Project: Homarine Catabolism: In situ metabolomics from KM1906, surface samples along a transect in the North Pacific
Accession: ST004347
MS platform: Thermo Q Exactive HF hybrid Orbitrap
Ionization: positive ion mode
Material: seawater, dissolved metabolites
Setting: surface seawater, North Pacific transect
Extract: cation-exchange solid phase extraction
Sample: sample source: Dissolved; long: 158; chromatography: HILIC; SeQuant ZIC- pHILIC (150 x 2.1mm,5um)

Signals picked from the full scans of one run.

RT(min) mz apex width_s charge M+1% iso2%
2.25 83.050 2.9e4 7 - - -
2.25 304.176 2.8e4 17 - - -
2.27 230.248 8.2e4 13 - - -
2.27 252.144 7.7e4 4 - - -
2.27 194.045 6.5e4 4 - - -
2.27 187.050 6.4e4 38 - - -
2.27 173.081 5.8e4 4 - - -
2.27 424.264 5.5e4 27 - - -
2.27 315.301 5.4e4 15 - - -
2.27 166.050 5.0e4 13 - - -
2.27 328.164 4.8e4 6 - - -
2.27 317.092 4.8e4 6 - - -
2.27 99.092 4.7e4 49 - - -
2.27 111.044 4.1e4 5 - - -
2.27 193.134 4.1e4 24 - - -
2.27 227.333 3.9e4 17 - - -
2.27 316.285 3.9e4 7 - - -
2.27 96.056 3.8e4 19 - - -
2.27 106.066 3.7e4 50 - - -
2.27 280.061 3.3e4 5 - - -
2.27 84.081 2.6e4 27 - - -
2.28 240.066 6.2e4 16 - - -
2.30 139.018 6.0e4 37 - - -
2.30 88.051 3.4e4 41 - - -
2.30 85.051 2.8e4 15 - - -
2.31 117.103 2.3e4 66 - - -
2.31 120.058 2.2e4 7 - - -
2.31 208.154 2.1e4 15 - - -
2.31 126.066 1.9e4 7 - - -
2.33 120.056 4.5e4 11 - - -
2.33 178.123 2.6e4 51 - - -
2.33 134.090 2.4e4 36 - - -
2.33 60.058 2.3e4 8 - - -
2.33 234.134 1.9e4 30 - - -
2.33 134.060 1.5e4 6 - - -
2.34 144.928 4.0e4 32 - - -
2.34 107.061 3.5e4 16 - - -
2.34 168.946 2.8e4 33 - - -
2.34 399.891 2.1e4 79 - - -
2.34 162.055 1.7e4 8 - - -
